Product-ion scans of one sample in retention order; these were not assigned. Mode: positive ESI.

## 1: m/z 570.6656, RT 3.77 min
BEGIN PEAKS
89.058 / 954;
133.086 / 984;
166.091 / 984;
177.112 / 701;
190.120 / 522;
210.119 / 999;
221.114 / 581;
235.793 / 552;
277.096 / 835;
338.107 / 611
END PEAKS

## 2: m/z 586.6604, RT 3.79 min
BEGIN PEAKS
89.062 / 114;
265.165 / 103;
297.151 / 103;
343.162 / 542;
503.927 / 108;
580.328 / 141;
583.354 / 168;
584.656 / 363;
584.989 / 409;
586.656 / 999
END PEAKS

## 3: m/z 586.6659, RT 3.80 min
BEGIN PEAKS
80.056 / 325;
89.060 / 561;
124.080 / 357;
133.084 / 975;
177.115 / 553;
210.114 / 353;
343.164 / 686;
579.662 / 397;
584.657 / 939;
586.658 / 999
END PEAKS

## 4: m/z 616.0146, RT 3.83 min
BEGIN PEAKS
89.059 / 166;
133.089 / 311;
166.092 / 269;
212.921 / 142;
276.162 / 178;
331.218 / 164;
608.677 / 239;
613.997 / 386;
614.337 / 461;
616.009 / 999
END PEAKS

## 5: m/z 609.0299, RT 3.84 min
BEGIN PEAKS
80.054 / 303;
87.043 / 239;
89.059 / 999;
133.086 / 733;
155.101 / 412;
177.111 / 522;
199.125 / 314;
221.139 / 632;
243.150 / 258;
254.146 / 314
END PEAKS

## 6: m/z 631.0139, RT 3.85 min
BEGIN PEAKS
89.052 / 198;
133.086 / 279;
144.077 / 212;
188.101 / 169;
210.117 / 261;
276.157 / 194;
410.244 / 159;
628.675 / 543;
629.022 / 233;
631.014 / 999
END PEAKS

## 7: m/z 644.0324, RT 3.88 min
BEGIN PEAKS
89.058 / 654;
124.079 / 999;
131.064 / 629;
133.086 / 530;
144.080 / 481;
155.096 / 703;
177.110 / 986;
221.136 / 962;
317.168 / 629;
586.710 / 580
END PEAKS

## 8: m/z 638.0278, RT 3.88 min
BEGIN PEAKS
80.054 / 338;
89.058 / 639;
102.066 / 164;
133.086 / 999;
177.112 / 737;
190.126 / 174;
221.136 / 382;
254.144 / 205;
265.159 / 190;
427.231 / 180
END PEAKS

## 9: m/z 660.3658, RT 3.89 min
BEGIN PEAKS
89.058 / 692;
133.087 / 999;
177.114 / 530;
188.101 / 497;
221.134 / 279;
232.125 / 302;
235.817 / 313;
658.038 / 318;
658.351 / 486;
660.369 / 871
END PEAKS

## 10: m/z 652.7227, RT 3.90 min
BEGIN PEAKS
89.057 / 999;
102.064 / 384;
124.078 / 245;
133.084 / 801;
155.096 / 326;
177.112 / 885;
199.122 / 273;
221.133 / 765;
243.149 / 217;
337.098 / 618
END PEAKS

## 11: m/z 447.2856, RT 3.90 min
BEGIN PEAKS
133.087 / 69;
155.080 / 64;
223.977 / 82;
226.105 / 55;
368.064 / 57;
385.145 / 57;
415.017 / 73;
419.051 / 59;
429.991 / 98;
447.285 / 999
END PEAKS

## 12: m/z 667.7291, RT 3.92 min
BEGIN PEAKS
80.051 / 107;
87.043 / 229;
89.058 / 471;
102.066 / 184;
124.080 / 201;
133.085 / 999;
156.104 / 137;
177.112 / 552;
243.144 / 169;
254.147 / 167
END PEAKS

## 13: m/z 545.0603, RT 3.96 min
BEGIN PEAKS
89.059 / 894;
102.068 / 381;
124.081 / 353;
133.086 / 999;
144.077 / 657;
166.091 / 350;
177.113 / 646;
188.103 / 389;
210.117 / 475;
221.138 / 414
END PEAKS

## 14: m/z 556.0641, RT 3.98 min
BEGIN PEAKS
89.061 / 765;
133.086 / 999;
146.095 / 430;
177.112 / 455;
199.125 / 248;
221.142 / 248;
254.143 / 242;
554.308 / 319;
554.551 / 240;
556.056 / 623
END PEAKS

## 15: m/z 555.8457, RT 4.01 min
BEGIN PEAKS
89.059 / 933;
102.068 / 400;
124.082 / 490;
133.088 / 999;
134.089 / 218;
146.095 / 357;
155.102 / 509;
177.113 / 582;
199.129 / 268;
221.143 / 718
END PEAKS

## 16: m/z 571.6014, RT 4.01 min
BEGIN PEAKS
89.060 / 610;
102.067 / 291;
124.080 / 265;
133.087 / 999;
146.095 / 408;
155.103 / 227;
166.090 / 382;
177.115 / 739;
188.108 / 209;
199.127 / 202
END PEAKS

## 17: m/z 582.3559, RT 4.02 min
BEGIN PEAKS
80.056 / 191;
89.059 / 825;
102.068 / 296;
124.082 / 192;
133.087 / 999;
144.079 / 162;
146.095 / 154;
155.101 / 243;
177.111 / 432;
221.142 / 221
END PEAKS

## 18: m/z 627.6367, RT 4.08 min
BEGIN PEAKS
89.061 / 999;
124.081 / 304;
133.087 / 795;
144.080 / 222;
146.095 / 207;
177.115 / 489;
190.120 / 199;
210.119 / 288;
232.129 / 203;
265.155 / 205
END PEAKS

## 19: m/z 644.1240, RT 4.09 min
BEGIN PEAKS
87.046 / 167;
89.061 / 883;
102.069 / 320;
124.083 / 315;
133.089 / 999;
177.115 / 502;
199.131 / 265;
210.121 / 158;
221.144 / 272;
644.122 / 520
END PEAKS

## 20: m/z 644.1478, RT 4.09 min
BEGIN PEAKS
80.055 / 241;
87.046 / 269;
89.061 / 923;
102.069 / 349;
124.084 / 360;
133.089 / 965;
155.102 / 300;
177.116 / 999;
199.131 / 328;
221.143 / 353
END PEAKS

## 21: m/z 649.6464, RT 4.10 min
BEGIN PEAKS
87.046 / 303;
89.061 / 949;
133.089 / 999;
144.078 / 351;
155.101 / 261;
177.116 / 762;
188.106 / 278;
210.121 / 300;
221.144 / 455;
232.135 / 353
END PEAKS

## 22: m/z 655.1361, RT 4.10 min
BEGIN PEAKS
80.055 / 176;
87.046 / 168;
89.061 / 715;
124.082 / 462;
133.089 / 999;
155.100 / 248;
177.116 / 617;
199.132 / 174;
221.142 / 419;
265.168 / 196
END PEAKS

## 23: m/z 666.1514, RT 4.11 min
BEGIN PEAKS
89.062 / 999;
102.069 / 335;
124.083 / 413;
133.089 / 830;
155.101 / 210;
166.096 / 227;
177.116 / 962;
221.143 / 398;
243.156 / 223;
664.644 / 226
END PEAKS

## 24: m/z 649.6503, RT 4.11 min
BEGIN PEAKS
87.046 / 277;
89.062 / 999;
124.082 / 254;
133.088 / 498;
166.096 / 203;
177.115 / 609;
199.132 / 244;
210.121 / 167;
243.156 / 195;
337.110 / 221
END PEAKS

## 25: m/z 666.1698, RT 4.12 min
BEGIN PEAKS
87.046 / 218;
89.062 / 729;
102.070 / 201;
124.084 / 217;
133.089 / 999;
146.097 / 231;
155.104 / 195;
177.117 / 803;
199.131 / 303;
221.144 / 367
END PEAKS

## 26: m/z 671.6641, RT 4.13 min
BEGIN PEAKS
80.056 / 171;
89.062 / 958;
102.070 / 216;
133.089 / 999;
168.113 / 219;
177.117 / 618;
188.109 / 173;
210.120 / 199;
221.143 / 272;
243.161 / 175
END PEAKS

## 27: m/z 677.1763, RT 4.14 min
BEGIN PEAKS
80.057 / 169;
89.062 / 720;
124.084 / 307;
133.090 / 749;
146.098 / 291;
155.104 / 313;
168.112 / 201;
177.117 / 999;
199.131 / 430;
221.144 / 455
END PEAKS

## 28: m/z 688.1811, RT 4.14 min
BEGIN PEAKS
89.061 / 590;
117.094 / 151;
124.084 / 254;
133.089 / 999;
146.098 / 202;
155.104 / 190;
177.117 / 598;
221.145 / 313;
243.159 / 162;
265.171 / 148
END PEAKS

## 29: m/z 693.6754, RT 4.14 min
BEGIN PEAKS
89.062 / 995;
133.090 / 999;
146.097 / 224;
166.095 / 356;
168.110 / 238;
177.117 / 780;
188.106 / 301;
210.122 / 225;
221.141 / 264;
243.158 / 231
END PEAKS

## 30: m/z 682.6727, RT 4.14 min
BEGIN PEAKS
89.061 / 999;
90.065 / 198;
102.070 / 193;
133.088 / 926;
134.092 / 239;
146.093 / 200;
177.117 / 730;
188.106 / 364;
199.133 / 239;
221.147 / 462
END PEAKS

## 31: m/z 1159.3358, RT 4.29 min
BEGIN PEAKS
89.059 / 92;
133.085 / 132;
233.069 / 70;
605.288 / 53;
1102.158 / 48;
1156.027 / 45;
1156.648 / 68;
1157.319 / 100;
1157.672 / 150;
1159.331 / 999
END PEAKS

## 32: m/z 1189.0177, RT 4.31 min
BEGIN PEAKS
89.058 / 61;
133.086 / 52;
177.115 / 71;
210.074 / 54;
1186.677 / 115;
1187.032 / 223;
1187.361 / 149;
1187.440 / 47;
1187.510 / 58;
1189.017 / 999
END PEAKS

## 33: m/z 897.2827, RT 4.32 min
BEGIN PEAKS
89.059 / 622;
117.090 / 236;
124.080 / 199;
133.085 / 999;
177.111 / 817;
199.125 / 256;
221.138 / 338;
243.152 / 313;
265.161 / 223;
309.191 / 214
END PEAKS

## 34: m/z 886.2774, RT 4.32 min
BEGIN PEAKS
87.043 / 189;
89.059 / 638;
117.091 / 238;
124.081 / 177;
133.085 / 999;
155.099 / 185;
177.112 / 526;
221.137 / 331;
243.152 / 281;
265.164 / 294
END PEAKS

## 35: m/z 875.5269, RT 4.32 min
BEGIN PEAKS
87.043 / 282;
89.058 / 744;
117.091 / 188;
133.086 / 999;
177.110 / 424;
199.124 / 244;
212.135 / 167;
221.138 / 281;
243.153 / 211;
265.164 / 148
END PEAKS

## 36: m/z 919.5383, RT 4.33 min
BEGIN PEAKS
87.042 / 227;
89.058 / 654;
117.087 / 216;
124.078 / 145;
133.083 / 999;
177.109 / 584;
199.120 / 218;
221.136 / 410;
243.147 / 247;
265.161 / 164
END PEAKS

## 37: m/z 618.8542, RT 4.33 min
BEGIN PEAKS
89.058 / 742;
102.066 / 290;
124.079 / 405;
133.084 / 999;
146.092 / 314;
155.097 / 229;
168.104 / 200;
177.109 / 611;
199.122 / 180;
221.135 / 245
END PEAKS

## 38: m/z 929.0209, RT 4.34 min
BEGIN PEAKS
87.042 / 296;
89.057 / 838;
124.079 / 210;
133.084 / 999;
146.090 / 160;
177.109 / 909;
199.126 / 230;
221.137 / 244;
243.149 / 163;
929.021 / 215
END PEAKS

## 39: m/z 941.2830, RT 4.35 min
BEGIN PEAKS
87.042 / 262;
89.057 / 744;
117.087 / 183;
133.081 / 999;
155.096 / 144;
177.106 / 428;
212.129 / 133;
221.133 / 300;
265.155 / 280;
309.183 / 134
END PEAKS

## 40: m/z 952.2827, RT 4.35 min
BEGIN PEAKS
87.040 / 402;
89.057 / 950;
102.064 / 258;
133.081 / 999;
146.091 / 302;
155.095 / 140;
175.085 / 149;
177.106 / 366;
221.133 / 374;
243.143 / 146
END PEAKS

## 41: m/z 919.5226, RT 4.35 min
BEGIN PEAKS
89.055 / 999;
124.077 / 320;
133.083 / 976;
155.099 / 173;
177.107 / 449;
199.117 / 235;
221.131 / 239;
265.156 / 226;
309.176 / 232;
917.987 / 200
END PEAKS

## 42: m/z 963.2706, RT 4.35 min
BEGIN PEAKS
87.041 / 309;
89.056 / 883;
124.080 / 207;
133.082 / 999;
177.106 / 488;
221.133 / 169;
265.157 / 227;
309.179 / 144;
960.522 / 213;
963.269 / 381
END PEAKS

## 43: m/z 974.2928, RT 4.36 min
BEGIN PEAKS
87.040 / 181;
89.055 / 999;
133.080 / 555;
161.113 / 220;
177.106 / 508;
221.130 / 209;
265.155 / 275;
287.165 / 196;
972.042 / 181;
972.285 / 194
END PEAKS

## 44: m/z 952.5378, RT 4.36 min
BEGIN PEAKS
87.040 / 400;
89.056 / 712;
117.085 / 319;
124.076 / 237;
133.080 / 999;
146.088 / 319;
177.105 / 856;
221.128 / 270;
243.144 / 314;
951.017 / 307
END PEAKS

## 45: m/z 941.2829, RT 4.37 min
BEGIN PEAKS
80.052 / 232;
87.039 / 302;
89.055 / 996;
102.062 / 372;
117.087 / 235;
133.082 / 627;
175.091 / 220;
177.105 / 999;
219.113 / 226;
221.131 / 280
END PEAKS

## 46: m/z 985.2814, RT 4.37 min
BEGIN PEAKS
87.038 / 462;
89.056 / 999;
124.077 / 227;
133.079 / 825;
144.074 / 330;
177.105 / 547;
221.129 / 408;
982.768 / 225;
983.310 / 325;
985.280 / 459
END PEAKS

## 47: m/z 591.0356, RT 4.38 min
BEGIN PEAKS
89.056 / 999;
102.064 / 320;
124.076 / 391;
133.081 / 968;
144.072 / 293;
146.089 / 394;
166.086 / 402;
177.107 / 779;
188.096 / 319;
221.131 / 242
END PEAKS

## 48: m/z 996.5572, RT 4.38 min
BEGIN PEAKS
89.057 / 999;
102.065 / 193;
124.078 / 198;
133.081 / 963;
146.087 / 234;
175.087 / 193;
177.106 / 370;
199.119 / 257;
221.130 / 275;
995.040 / 200
END PEAKS

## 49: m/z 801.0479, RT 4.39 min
BEGIN PEAKS
87.041 / 262;
89.057 / 944;
102.063 / 203;
124.078 / 277;
133.082 / 999;
146.090 / 266;
155.095 / 167;
168.102 / 324;
177.108 / 828;
221.132 / 359
END PEAKS

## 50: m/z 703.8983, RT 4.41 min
BEGIN PEAKS
87.042 / 235;
89.057 / 999;
102.065 / 290;
117.089 / 263;
124.079 / 383;
133.084 / 872;
146.091 / 356;
155.096 / 249;
177.108 / 859;
221.134 / 454
END PEAKS

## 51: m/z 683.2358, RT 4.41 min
BEGIN PEAKS
80.052 / 215;
89.057 / 913;
102.065 / 373;
124.078 / 330;
133.083 / 999;
146.091 / 349;
155.095 / 196;
166.087 / 218;
177.108 / 711;
221.134 / 311
END PEAKS

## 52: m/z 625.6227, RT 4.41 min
BEGIN PEAKS
89.057 / 682;
102.065 / 312;
124.078 / 362;
133.083 / 978;
166.087 / 286;
177.109 / 583;
188.100 / 311;
221.133 / 331;
622.014 / 999;
623.020 / 309
END PEAKS

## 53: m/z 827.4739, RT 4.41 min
BEGIN PEAKS
80.052 / 347;
87.042 / 370;
89.058 / 950;
102.064 / 200;
117.088 / 208;
124.080 / 227;
133.082 / 999;
168.104 / 297;
177.109 / 666;
221.133 / 280
END PEAKS

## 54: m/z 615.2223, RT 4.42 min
BEGIN PEAKS
89.058 / 849;
102.066 / 308;
124.078 / 412;
133.083 / 999;
146.091 / 310;
155.097 / 210;
168.104 / 227;
177.109 / 713;
199.122 / 221;
221.135 / 334
END PEAKS

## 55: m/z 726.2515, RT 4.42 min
BEGIN PEAKS
87.041 / 222;
89.058 / 452;
102.067 / 285;
124.078 / 159;
133.083 / 999;
146.092 / 179;
155.096 / 138;
177.110 / 463;
199.121 / 165;
221.135 / 261
END PEAKS

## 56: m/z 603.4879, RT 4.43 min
BEGIN PEAKS
80.053 / 215;
87.042 / 198;
89.057 / 897;
102.066 / 455;
124.079 / 451;
133.084 / 999;
146.091 / 336;
155.096 / 308;
177.109 / 639;
221.134 / 243
END PEAKS

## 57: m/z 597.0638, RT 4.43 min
BEGIN PEAKS
80.053 / 418;
89.058 / 921;
102.065 / 328;
124.078 / 529;
133.083 / 999;
146.092 / 391;
155.096 / 199;
177.109 / 642;
199.121 / 201;
221.134 / 346
END PEAKS

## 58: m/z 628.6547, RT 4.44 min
BEGIN PEAKS
80.053 / 213;
87.041 / 287;
89.057 / 983;
102.065 / 325;
124.079 / 503;
133.083 / 999;
146.092 / 549;
166.088 / 242;
177.110 / 699;
221.133 / 339
END PEAKS

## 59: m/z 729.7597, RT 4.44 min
BEGIN PEAKS
89.058 / 999;
102.066 / 264;
124.079 / 397;
133.083 / 952;
146.091 / 507;
177.109 / 641;
188.105 / 253;
199.122 / 290;
210.113 / 211;
221.135 / 406
END PEAKS

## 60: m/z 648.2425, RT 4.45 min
BEGIN PEAKS
80.053 / 324;
87.042 / 349;
89.058 / 678;
102.066 / 257;
124.079 / 401;
133.084 / 940;
146.091 / 447;
177.110 / 999;
199.122 / 236;
221.134 / 298
END PEAKS

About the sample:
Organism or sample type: Homo sapiens
Mass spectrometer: impact
Preparation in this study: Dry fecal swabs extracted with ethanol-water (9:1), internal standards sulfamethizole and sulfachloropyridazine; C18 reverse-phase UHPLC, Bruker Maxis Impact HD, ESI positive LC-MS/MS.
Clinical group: healthy
Time: day 2
Method: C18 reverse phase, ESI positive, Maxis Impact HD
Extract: ethanol-water (9:1)
Material: feces
Project: Malawi Legume Study
